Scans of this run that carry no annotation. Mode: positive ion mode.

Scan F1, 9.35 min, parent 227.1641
55.0271[100] 91.0051[78] 83.0540[48] 72.9471[21] 84.9481[6] 95.0390[5] 209.1540[5] 109.0701[5] 69.0120[5] 121.0900[4] 57.0251[4] 126.0130[3] 123.1190[3] 84.0260[3] 81.0031[3] 107.0840[3] 125.0291[2] 97.0490[2] 93.0900[2] 151.0390[2] 159.0120[2] 86.0300[2] 181.1091[2] 135.0930[2] 111.0530[2] 66.9501[2] 171.0611[2] 96.0280[2]

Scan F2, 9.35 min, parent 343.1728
80.9100[100] 202.0480[82] 123.0971[73] 163.0800[52] 143.0430[49] 220.1111[41] 91.0100[39] 202.9991[33] 104.9100[31] 159.0450[22] 145.0430[22] 72.9831[22] 86.0921[21] 255.1100[19] 84.0600[18] 216.0841[17] 148.9600[16] 256.9510[15] 56.9700[15] 243.0850[14] 283.1240[13] 216.9481[13] 265.1260[12] 325.1020[12] 95.0301[11] 246.1361[11] 124.1590[11] 98.9910[11]

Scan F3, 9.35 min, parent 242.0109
157.9451[100] 86.0651[76] 216.0120[74] 126.1490[60] 159.9520[47] 176.0181[35] 168.0390[28] 114.0330[22] 213.8970[20] 88.0231[16] 57.0381[14] 233.9820[10] 128.0540[9] 100.0001[9] 101.0320[9] 143.0060[9] 81.0830[9] 159.1880[8] 123.0080[7] 200.0150[7] 139.9920[7] 54.9060[6] 224.1431[6] 115.0450[6] 95.0841[6] 186.0180[6] 164.1080[6] 117.9771[5]

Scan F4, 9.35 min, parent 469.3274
102.0680[100] 452.1520[74] 123.1530[35] 168.1060[30] 369.2301[26] 184.2260[22] 423.2460[17] 451.0390[16] 86.0510[13] 202.0230[13] 302.1560[12] 451.4660[11] 112.0430[8] 422.2830[8] 234.1740[8] 295.2080[7] 286.1570[6] 329.1440[6] 425.0211[6] 128.0830[6] 341.0280[5] 347.0261[5] 439.1480[5] 389.1250[5] 343.0601[5] 333.2041[5] 318.8380[5] 351.2310[5]

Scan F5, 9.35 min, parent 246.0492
102.1381[100] 115.0650[69] 98.9990[61] 84.1001[55] 101.0201[50] 164.0310[46] 68.9491[42] 146.0531[29] 204.0510[29] 189.0811[28] 85.0140[27] 145.0350[27] 161.8311[22] 82.9480[21] 54.9341[18] 105.9850[16] 62.0820[14] 97.1030[13] 218.0010[12] 80.9380[11] 113.9990[11] 172.0870[9] 129.0831[9] 88.0910[8] 128.1220[7] 109.1080[7] 184.0170[7] 56.9410[7]

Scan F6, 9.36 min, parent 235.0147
179.0870[100] 56.9580[91] 123.0991[14] 217.0851[12] 177.1030[9] 102.0490[9] 101.0791[8] 175.0540[8] 86.0460[7] 95.1021[6] 81.0280[6] 165.0791[5] 119.0510[5] 133.0521[5] 137.0640[5] 121.0340[5] 193.0560[5] 147.1570[4] 109.1050[4] 135.1130[4] 174.1540[4] 189.1950[4] 161.0741[3] 218.1740[3] 156.0401[3] 107.0360[3] 158.9211[3] 85.0060[3]

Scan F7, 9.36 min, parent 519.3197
102.0780[100] 483.3110[71] 299.1690[47] 334.6920[36] 123.0731[34] 419.2800[22] 184.1421[18] 238.8910[18] 456.2861[17] 136.0260[17] 384.1821[15] 202.0900[15] 371.2941[15] 281.1000[14] 223.1290[14] 344.7761[12] 149.0951[12] 221.0490[11] 383.1320[10] 90.9701[10] 461.1550[10] 376.3241[9] 203.0800[9] 166.9040[9] 282.8050[9] 326.1700[8] 100.1380[8] 501.1940[8]

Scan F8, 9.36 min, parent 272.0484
57.9291[100] 123.0910[46] 140.1320[23] 81.0550[20] 84.0640[15] 56.9270[13] 114.9890[12] 102.0120[10] 164.1530[10] 145.0330[9] 254.1051[8] 111.0840[7] 99.0780[7] 143.0491[6] 68.9311[5] 109.1120[5] 202.1151[5] 101.0830[5] 184.1261[5] 97.1060[4] 54.9960[4] 95.0070[4] 70.0651[4] 216.0191[4] 167.0970[4] 171.9151[4] 254.9951[4] 85.0390[4]

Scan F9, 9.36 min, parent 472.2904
258.2021[100] 216.0670[100] 102.0911[63] 372.2270[30] 133.1130[20] 334.7401[20] 202.0650[18] 439.6821[17] 302.1171[13] 103.0290[13] 80.9971[13] 123.9851[12] 344.1890[11] 101.0170[10] 83.9170[9] 234.1400[9] 389.9260[9] 446.1110[8] 164.9301[8] 228.2461[8] 291.7971[8] 332.1550[7] 425.3620[7] 84.9510[7] 129.0300[7] 407.0830[7] 284.2331[7] 384.6520[6]

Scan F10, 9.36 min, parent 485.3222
485.3250[100] 184.1490[37] 102.0500[29] 202.0500[12] 123.0670[10] 385.1710[8] 302.2881[8] 284.1530[5] 285.2130[4] 81.0491[3] 84.0511[3] 216.1630[3] 324.3590[2] 128.1300[2] 467.2170[1] 367.1071[1] 143.0830[1] 166.1421[1] 144.9751[1] 345.2250[1] 249.9961[1] 367.4490[1] 162.1290[1] 343.2801[1] 265.1600[1] 427.2180[1] 341.0730[1] 346.2641[1]

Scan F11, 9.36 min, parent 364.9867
189.0160[100] 248.9671[92] 81.0571[58] 244.9460[54] 191.0441[53] 202.1640[35] 307.1261[29] 123.0900[29] 306.7800[29] 208.9800[29] 268.8700[27] 247.0460[24] 145.0120[22] 286.9760[19] 90.9010[19] 242.1721[18] 82.9560[18] 143.1200[17] 265.1980[17] 115.0841[17] 102.0820[17] 203.0730[16] 305.1020[15] 347.1871[14] 304.7831[14] 228.9230[14] 242.9860[13] 160.9940[12]

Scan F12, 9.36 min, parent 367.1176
203.0271[100] 243.9660[93] 226.0011[63] 187.0871[62] 123.0680[39] 248.9960[36] 191.0810[33] 202.0470[30] 58.9210[29] 80.9750[27] 84.9181[22] 104.9781[18] 307.1020[17] 309.0310[15] 288.9011[15] 83.0151[15] 193.1141[14] 57.0310[14] 162.9681[13] 251.0690[13] 349.2890[12] 134.8750[12] 185.2001[12] 91.0300[12] 270.8400[11] 102.0810[11] 84.0220[10] 149.1520[10]

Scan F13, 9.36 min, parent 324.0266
164.0601[100] 81.0460[67] 202.1701[63] 145.0730[43] 101.0430[23] 102.0991[20] 58.9760[19] 115.1240[17] 162.0541[16] 123.9600[14] 184.1660[14] 97.0790[14] 99.0761[13] 250.1470[13] 57.9960[13] 228.1290[12] 84.1210[11] 143.0350[11] 245.9110[11] 266.1911[10] 282.1260[10] 164.8971[10] 56.9200[10] 288.1570[10] 61.9900[10] 113.0920[10] 95.0850[10] 142.0220[10]

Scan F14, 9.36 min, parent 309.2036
58.9870[100] 123.1010[22] 56.9911[16] 248.9070[15] 135.0471[15] 80.9970[12] 191.0031[11] 104.9990[9] 202.0191[8] 251.1430[8] 84.1181[7] 143.1100[6] 158.9440[6] 116.9980[6] 291.2190[5] 102.0320[5] 144.9460[5] 172.9840[5] 94.9670[5] 82.9601[5] 99.0590[5] 90.9860[5] 290.8241[4] 221.1771[4] 109.1240[3] 111.0460[3] 168.9990[3] 192.9431[3]

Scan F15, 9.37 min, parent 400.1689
221.0921[100] 352.4160[56] 123.1060[47] 352.0690[45] 268.9620[37] 202.1731[29] 102.0931[28] 259.0270[26] 142.9700[18] 145.0210[16] 215.0580[16] 71.0000[16] 111.1240[15] 56.9690[15] 83.0860[15] 88.0200[14] 80.9700[14] 203.1641[13] 84.0240[11] 283.9881[11] 124.1460[11] 276.9111[11] 245.0530[11] 163.9450[10] 213.0691[10] 246.9550[10] 144.1670[10] 129.0830[10]

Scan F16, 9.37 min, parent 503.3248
467.3110[100] 86.0540[37] 102.0330[24] 299.0101[22] 123.1130[14] 415.0551[11] 285.0900[11] 149.0651[10] 344.9130[10] 440.2371[9] 403.2740[8] 202.0571[8] 81.0711[7] 371.1680[6] 100.0790[6] 196.9800[6] 387.1651[6] 239.0400[6] 471.4460[6] 437.2450[6] 133.0410[5] 358.6580[5] 409.1610[5] 443.0230[5] 259.2050[5] 203.0021[5] 445.7251[5] 280.9810[5]

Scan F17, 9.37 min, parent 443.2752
239.0220[100] 221.0880[98] 133.0940[35] 149.0251[30] 123.0420[22] 102.1121[21] 80.9070[19] 82.9221[17] 343.0610[17] 167.0990[17] 249.0511[17] 119.0520[16] 284.9810[16] 91.0421[14] 72.9590[14] 299.0320[13] 217.1810[13] 216.1640[13] 143.0151[11] 163.0490[11] 201.9101[10] 354.8560[9] 184.0830[9] 238.1351[8] 336.1530[8] 385.3930[7] 181.1331[7] 281.1280[7]

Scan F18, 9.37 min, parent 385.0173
225.0260[100] 102.0810[73] 202.1490[67] 284.9060[49] 123.1200[44] 239.0910[43] 221.0341[37] 334.7490[28] 299.0790[25] 99.0421[25] 81.0151[25] 227.0690[23] 184.0800[22] 193.1780[20] 203.0681[20] 84.0630[17] 73.0830[17] 149.0461[16] 167.0421[16] 284.1520[15] 90.9770[15] 143.1720[13] 234.1670[13] 295.1060[12] 249.0090[12] 146.8610[10] 145.0420[10] 254.0451[9]

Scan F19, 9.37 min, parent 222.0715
203.9980[100] 73.0780[22] 91.0480[19] 74.0640[11] 92.0360[11] 80.9430[6] 166.0300[5] 173.9991[3] 55.0271[2] 202.0780[2] 148.0201[2] 161.9761[2] 184.0300[2] 56.9300[2] 87.0121[2] 185.9900[1] 164.0260[1] 165.0511[1] 205.0670[1] 134.0560[1] 138.0140[1] 96.0041[1]

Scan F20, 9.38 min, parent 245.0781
84.0630[100] 145.0410[88] 126.0500[55] 98.9751[51] 227.1530[49] 202.1440[42] 83.0630[35] 203.9700[28] 217.0220[24] 162.9500[22] 104.9960[21] 80.9800[20] 160.8710[20] 112.9670[18] 181.1250[17] 171.0201[17] 186.9731[17] 185.0770[16] 125.0880[16] 56.9411[16] 144.1561[16] 189.0590[15] 84.9390[15] 164.9410[14] 120.9240[14] 87.0120[13] 169.0020[12] 123.0680[12]

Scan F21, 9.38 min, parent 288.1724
74.0731[100] 84.9311[53] 123.0600[26] 146.9760[23] 99.9891[22] 80.9410[15] 165.1190[13] 71.9870[12] 83.0000[11] 57.9481[11] 112.9961[9] 202.1520[9] 253.0860[9] 99.0040[8] 215.9290[8] 55.9780[7] 60.0650[7] 269.8860[7] 115.0100[7] 156.1450[7] 204.0761[7] 214.0170[6] 109.0700[6] 119.1371[6] 56.9440[6] 163.9601[6] 107.9480[6] 84.1031[6]

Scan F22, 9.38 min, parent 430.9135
98.9670[100] 217.0831[88] 119.1151[86] 216.1030[83] 135.0180[43] 158.9530[36] 123.0400[27] 208.9240[26] 80.9451[19] 90.9680[19] 117.0781[18] 361.1300[18] 226.9500[16] 124.1330[16] 107.1050[10] 196.9701[9] 211.0820[8] 74.9611[8] 242.0980[7] 321.0620[7] 176.0630[7] 82.9630[6] 114.9340[6] 243.0891[6] 345.2061[6] 143.0590[6] 176.9711[5] 223.1871[5]

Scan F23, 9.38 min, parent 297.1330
227.0480[100] 133.0730[59] 225.0771[45] 80.9670[38] 91.0841[37] 57.0501[31] 83.0071[24] 226.1140[19] 280.9990[16] 97.0681[15] 283.0020[14] 228.9650[14] 121.1530[13] 68.9471[13] 239.0530[12] 107.1360[11] 165.0430[11] 161.0580[10] 223.1161[10] 123.0240[10] 74.9440[10] 85.0741[10] 71.0710[9] 253.9810[8] 93.0841[8] 158.8611[8] 111.0450[8] 109.0351[8]

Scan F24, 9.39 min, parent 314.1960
91.0461[100] 225.0990[87] 92.0831[58] 81.0741[45] 148.9910[41] 54.9701[30] 149.9760[29] 85.0201[22] 216.1080[15] 123.0630[10] 99.1230[9] 202.0530[9] 100.0170[8] 83.0410[5] 152.9931[5] 86.1011[5] 126.1370[4] 69.0180[4] 159.0341[4] 56.9620[4] 97.0430[3] 102.1071[3] 84.1170[3] 225.8120[3] 214.0121[3] 57.9391[3] 125.1010[3] 79.0440[3]

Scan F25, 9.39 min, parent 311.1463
239.0750[100] 221.0961[73] 225.0750[42] 73.0611[18] 91.0161[17] 123.0711[8] 226.9371[8] 81.0560[7] 135.0011[6] 146.9931[5] 56.9781[5] 85.1080[5] 202.1741[4] 111.0911[4] 174.9751[4] 230.8530[4] 293.1570[4] 82.9890[4] 102.0931[4] 253.0611[4] 145.1440[4] 223.0411[3] 163.1040[3] 238.0191[3] 84.0560[3] 54.9160[3] 68.9440[3] 108.9840[3]

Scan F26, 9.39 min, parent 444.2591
203.0901[100] 185.1140[28] 139.1030[16] 70.9970[12] 57.0460[7] 121.0991[7] 240.0360[3] 149.0010[3] 222.0591[3] 86.1011[3] 315.2240[2] 238.9000[2] 220.9680[2] 167.0800[2] 97.1010[2] 230.2120[2] 81.0750[2] 157.0550[2] 202.1970[2] 168.1131[1] 216.1720[1]

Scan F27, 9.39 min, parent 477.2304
370.1541[100] 239.0660[99] 300.0620[98] 240.1170[92] 225.0050[91] 222.0161[76] 166.9430[76] 296.0760[75] 477.2250[74] 226.0340[73] 149.0350[68] 298.9650[67] 221.1080[67] 295.1310[48] 369.1400[30] 73.0780[28] 167.9401[27] 150.0120[25] 227.0530[24] 123.0060[19] 90.9940[18] 281.9530[16] 356.1550[15] 314.1870[12] 254.9510[10] 133.1110[9] 280.9081[9] 74.0080[9]

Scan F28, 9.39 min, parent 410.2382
123.0410[100] 229.0320[66] 270.9870[64] 202.2420[63] 230.0510[61] 101.1260[57] 96.9550[49] 143.0820[49] 141.1110[45] 112.9440[45] 80.9420[44] 269.0110[43] 86.0681[38] 70.9740[38] 163.9510[36] 102.0490[35] 159.1561[35] 82.9670[34] 244.1001[34] 95.0141[33] 131.0590[30] 111.0090[30] 126.9670[30] 56.9641[29] 374.1580[29] 216.9011[27] 271.8121[27] 392.1740[27]

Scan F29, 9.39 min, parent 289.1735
168.1581[100] 80.9161[17] 123.1630[14] 202.0960[13] 105.0130[12] 169.0400[11] 148.0990[10] 98.9830[9] 143.0730[8] 149.0270[8] 144.9680[7] 163.8890[6] 84.1030[6] 150.1170[6] 58.0080[6] 85.1061[6] 81.9980[5] 124.1320[4] 166.0850[4] 228.0551[4] 271.9730[4] 167.0690[4] 161.9800[4] 227.2350[3] 230.0861[3] 67.0100[3] 242.9811[3] 68.9271[3]

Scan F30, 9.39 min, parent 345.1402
222.1150[100] 204.0611[43] 102.0191[21] 123.0950[21] 80.9770[19] 201.0571[18] 188.9610[10] 203.1021[8] 82.9420[8] 90.9170[7] 245.0450[7] 286.9651[7] 84.0610[6] 197.0951[6] 169.0670[5] 224.9421[5] 165.0490[4] 255.0490[4] 134.9670[4] 124.1310[4] 139.0220[4] 57.0480[4] 202.0271[4] 149.0311[4] 184.1540[4] 327.1930[4] 271.0580[4] 145.0960[3]

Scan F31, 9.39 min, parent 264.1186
222.1060[100] 204.0140[46] 80.9410[12] 102.0270[11] 57.9071[8] 221.1790[8] 202.0990[8] 144.0521[7] 82.9500[5] 220.2400[5] 246.2140[4] 143.1900[4] 145.0211[3] 164.0130[3] 205.9611[3] 245.8950[3] 56.9481[3] 247.0261[3] 174.0770[3] 62.0360[3] 227.9341[2] 210.9240[2] 84.0960[2] 229.0551[2] 193.2160[2] 71.0891[2] 100.0621[2] 161.8770[2]

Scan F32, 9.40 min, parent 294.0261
102.1290[100] 202.0881[89] 156.9960[81] 163.9630[79] 144.9671[72] 171.1341[67] 176.0141[65] 162.9991[64] 276.1320[59] 220.9510[56] 203.0940[53] 81.0140[48] 123.0751[44] 56.9710[42] 217.9600[38] 57.9660[35] 161.0150[35] 215.9611[35] 142.9931[30] 252.0030[27] 62.0481[26] 84.0680[25] 235.9571[25] 234.0070[24] 111.0810[23] 193.9490[23] 225.9510[23] 164.9611[21]

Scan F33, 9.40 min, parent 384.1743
253.0390[100] 202.1140[30] 123.1670[20] 284.8830[19] 279.0680[17] 204.0370[16] 184.1640[13] 143.1030[13] 58.9490[11] 84.0551[10] 158.0441[10] 203.1311[9] 243.0020[8] 193.1420[8] 81.0031[8] 144.9720[7] 284.0910[7] 302.0930[5] 324.2090[5] 56.9910[5] 367.2801[5] 210.0820[4] 245.0490[4] 117.0891[4] 366.0970[4] 334.8310[4] 271.1700[3] 83.0411[3]

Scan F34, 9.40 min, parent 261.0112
221.0260[100] 82.9100[66] 80.9270[55] 203.1340[24] 163.9601[19] 163.0080[18] 245.1260[17] 135.0250[16] 165.0451[16] 204.9810[10] 123.0830[9] 159.0660[8] 189.1520[7] 109.1280[7] 99.0991[6] 144.8750[6] 95.0390[6] 56.9981[6] 107.1090[5] 149.0371[5] 207.1111[5] 121.1270[5] 177.1131[5] 112.9640[4] 216.9610[4] 131.0660[4] 227.1230[4] 133.0200[4]

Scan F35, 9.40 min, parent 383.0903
203.0591[100] 242.0110[13] 80.9660[7] 123.1010[6] 216.0671[5] 260.0560[4] 184.0871[4] 82.9831[4] 134.9920[4] 202.2120[4] 188.9841[3] 315.2380[3] 126.0620[3] 286.7751[3] 145.0520[3] 325.0790[3] 102.0160[2] 326.9100[2] 84.0270[2] 323.0450[2] 306.8630[2] 193.1030[2] 121.1630[2] 143.0300[2] 246.8210[2] 288.9450[2] 287.2450[2] 268.9420[2]

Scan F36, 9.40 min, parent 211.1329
70.0221[100] 105.0291[98] 151.1380[86] 80.9790[85] 82.9970[81] 109.1070[81] 90.9420[66] 98.9581[63] 178.9940[61] 148.9600[54] 54.9920[52] 183.1601[48] 133.0390[46] 69.0630[43] 147.0631[41] 164.9330[41] 137.0440[39] 57.0230[37] 135.1500[36] 169.0100[34] 97.1050[32] 93.0630[31] 66.9650[31] 138.0750[30] 71.0021[30] 111.0150[28] 193.1040[28] 155.0110[27]

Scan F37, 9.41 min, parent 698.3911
239.0611[100] 221.0770[82] 299.0040[71] 225.0701[66] 369.1411[47] 295.1130[44] 167.0130[28] 148.9610[24] 102.0641[17] 313.0320[16] 91.0700[14] 598.4111[11] 558.2950[9] 355.0620[7] 226.8890[7] 280.8360[7] 119.0740[7] 73.0350[6] 184.0231[5] 281.1540[4] 238.2780[4] 680.4360[4] 123.0940[3] 598.8401[3] 558.9230[3] 359.0961[3] 202.1471[3] 598.1041[3]

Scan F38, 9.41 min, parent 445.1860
359.0430[100] 203.0990[48] 204.1620[25] 91.0890[25] 72.9790[24] 149.0480[23] 167.0540[17] 185.1470[13] 341.1541[10] 225.0580[9] 324.9571[8] 133.1470[8] 223.0820[7] 186.1351[7] 139.1131[7] 340.8170[7] 119.1060[6] 71.0861[6] 239.0240[6] 123.0260[5] 343.1270[5] 241.0160[5] 201.9700[4] 121.1300[4] 147.0101[4] 221.0750[4] 56.9400[4] 80.9120[3]

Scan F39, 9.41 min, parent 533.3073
238.9621[100] 225.0560[55] 298.9520[46] 123.0300[35] 221.1980[31] 202.1090[27] 148.9940[23] 295.1350[21] 166.9910[20] 325.8160[18] 285.0890[17] 216.0330[16] 220.8350[15] 184.1581[14] 72.9690[14] 91.0440[12] 227.0531[11] 369.1051[11] 485.2401[10] 136.9710[10] 433.1650[9] 255.1910[9] 84.0700[9] 253.2031[8] 284.7070[8] 281.1211[8] 433.5110[7] 426.2371[7]

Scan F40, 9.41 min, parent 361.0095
105.0070[100] 302.9250[82] 102.0721[74] 80.9241[61] 172.9780[51] 240.7930[50] 184.9830[46] 123.1160[37] 301.1821[36] 224.9500[35] 343.0420[34] 103.0450[29] 135.0741[27] 163.0580[26] 82.9250[25] 116.9200[24] 165.0031[24] 202.0750[24] 129.0880[23] 229.0930[18] 90.9080[18] 242.9650[17] 159.0181[17] 216.9920[16] 255.1440[16] 305.0370[15] 292.9301[15] 285.2061[15]

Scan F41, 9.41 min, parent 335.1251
121.0311[100] 240.9940[89] 80.9150[45] 149.0350[23] 202.0261[17] 203.1360[16] 102.0800[16] 85.1051[15] 123.1310[15] 317.2730[12] 285.1960[12] 90.9970[11] 82.9510[11] 277.2211[10] 316.8140[9] 84.1180[9] 247.2090[9] 140.9520[7] 145.0030[7] 235.0860[7] 131.0101[6] 279.2290[6] 56.9160[6] 216.8980[6] 221.0580[6] 163.1570[5] 165.1191[5] 214.8240[5]

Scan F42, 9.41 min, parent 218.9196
95.0451[100] 141.0291[33] 77.0021[19] 104.9890[16] 82.9771[14] 177.0200[8] 159.0880[7] 164.9530[7] 191.0460[6] 201.0960[6] 91.0090[5] 203.0770[4] 106.9970[4] 119.0461[4] 100.0760[3] 101.1290[3] 172.9820[3] 161.0011[3] 54.9181[3] 120.9800[3] 80.9010[3] 56.9820[2] 163.0581[2] 131.1080[2] 145.0611[2] 133.1430[2] 134.8640[2] 174.9661[2]

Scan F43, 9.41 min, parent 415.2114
119.1441[100] 344.9531[21] 142.8770[17] 91.1220[10] 72.9700[6] 135.0880[4] 133.1550[4] 235.1890[3] 209.1211[3] 255.0340[3] 222.9990[3] 81.0891[3] 102.1390[3] 208.8180[3] 180.9201[2] 177.9150[2] 163.9940[2] 217.1030[2] 82.9810[2] 294.9471[2] 202.0451[2] 175.0170[2] 357.1110[2] 203.1191[2] 89.0970[2] 192.9950[2] 226.9140[2] 196.9130[2]

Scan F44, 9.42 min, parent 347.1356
224.1030[100] 247.1350[75] 102.0421[75] 103.0760[38] 123.1640[37] 80.9330[36] 246.1080[32] 124.0820[24] 202.0051[20] 100.0340[19] 288.9530[19] 146.0240[18] 82.9560[17] 91.0071[16] 188.9630[15] 145.0540[15] 206.1321[13] 164.9771[12] 142.9501[12] 290.9710[12] 227.0050[11] 230.8800[11] 61.9370[10] 286.9850[9] 270.0340[9] 207.2160[8] 202.8520[8] 190.0070[8]

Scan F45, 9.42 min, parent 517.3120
102.1251[100] 123.0490[49] 238.9321[48] 200.2240[43] 225.1030[40] 221.0281[35] 302.2440[24] 257.1801[23] 449.2810[20] 499.1450[19] 141.9660[18] 258.1060[17] 329.2800[17] 295.0500[16] 184.1031[15] 328.2161[14] 80.9760[12] 384.2491[12] 198.1570[12] 194.9651[11] 72.9591[11] 149.1320[11] 202.1461[11] 459.3551[11] 181.0060[11] 375.7550[10] 334.2380[10] 133.0730[10]

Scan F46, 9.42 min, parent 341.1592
99.1141[100] 91.0460[63] 72.9700[61] 325.0590[27] 80.9690[9] 177.0500[8] 122.9900[8] 209.0040[8] 164.9430[6] 132.9960[5] 323.1351[5] 57.9690[5] 146.8611[5] 82.9840[4] 161.0760[4] 85.0690[4] 140.0760[4] 202.1950[4] 136.9881[4] 183.1971[3] 225.0670[3] 179.0790[3] 253.1580[3] 221.0321[3] 272.7971[3] 71.0120[3] 280.8300[3] 205.1251[3]

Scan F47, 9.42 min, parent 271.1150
104.9850[100] 134.9590[83] 142.0160[51] 80.9900[50] 144.9711[43] 253.1180[37] 56.9410[34] 213.1111[31] 123.1241[31] 88.0310[30] 57.9701[22] 202.0520[21] 95.1010[21] 116.9190[20] 164.9941[18] 211.0900[16] 82.9790[16] 229.0310[16] 109.0770[16] 68.9490[15] 203.1181[15] 130.0230[15] 197.0280[14] 139.0040[14] 147.0520[14] 157.0700[14] 98.9691[14] 143.0040[14]

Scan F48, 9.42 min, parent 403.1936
99.0331[100] 226.0430[36] 225.0710[35] 296.0891[34] 100.1080[33] 240.1090[27] 123.0991[26] 222.0610[19] 313.9520[16] 300.0640[16] 149.0751[14] 80.9880[13] 196.9970[13] 202.1151[13] 202.9950[12] 171.1130[12] 185.0970[12] 239.1400[12] 128.9841[10] 221.0710[9] 295.1111[9] 166.9930[9] 238.8280[9] 72.9521[9] 228.0760[8] 137.0611[8] 343.1060[7] 227.0180[7]

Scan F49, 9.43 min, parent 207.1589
166.0081[100] 164.0040[34] 80.9520[32] 164.9790[17] 147.0360[12] 162.9100[9] 89.1191[8] 151.0121[7] 149.1180[7] 161.0341[6] 57.0100[6] 189.2190[6] 137.0980[6] 119.0410[6] 121.0910[5] 72.9290[5] 105.0600[5] 133.0080[5] 109.0180[5] 122.9390[4] 134.9670[4] 95.0041[4] 178.9610[3] 148.1830[3] 54.9740[3] 107.1440[3] 92.9731[3] 141.0030[3]

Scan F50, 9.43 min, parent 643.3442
216.0980[100] 123.1031[83] 342.1711[76] 429.3900[57] 429.0570[55] 184.1121[53] 260.0911[51] 102.0780[44] 385.3270[31] 535.8181[20] 298.1411[20] 166.2041[19] 228.1760[17] 80.9551[17] 202.0981[16] 162.9451[16] 382.2290[13] 543.1880[13] 596.2700[11] 625.2570[11] 373.3321[11] 467.1790[10] 585.1771[10] 464.2271[10] 450.3920[9] 284.1890[9] 170.1200[9] 596.9300[9]

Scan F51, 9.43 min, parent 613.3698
358.1160[100] 102.0710[94] 216.0470[91] 356.9301[88] 355.8921[81] 399.1500[74] 312.1040[65] 285.0651[65] 246.0821[60] 302.0721[58] 364.1490[51] 355.0981[37] 473.2731[35] 427.3801[34] 417.7771[34] 421.8260[33] 356.2950[32] 169.0600[29] 542.8801[28] 369.3051[27] 487.0560[27] 513.2480[27] 288.0580[27] 242.2911[25] 202.1360[25] 184.0730[25] 300.3061[25] 202.9471[24]

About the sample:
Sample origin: Homo sapiens
MS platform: Orbitrap Eclipse
Preparation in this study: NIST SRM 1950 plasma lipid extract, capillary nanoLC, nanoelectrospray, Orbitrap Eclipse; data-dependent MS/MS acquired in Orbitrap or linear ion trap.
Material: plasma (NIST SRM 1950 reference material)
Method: MS/MS in quadrupole linear ion trap
Study: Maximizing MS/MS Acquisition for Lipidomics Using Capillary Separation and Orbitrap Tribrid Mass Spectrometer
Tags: lipidomics, nanoLC, tribrid instrument
MassIVE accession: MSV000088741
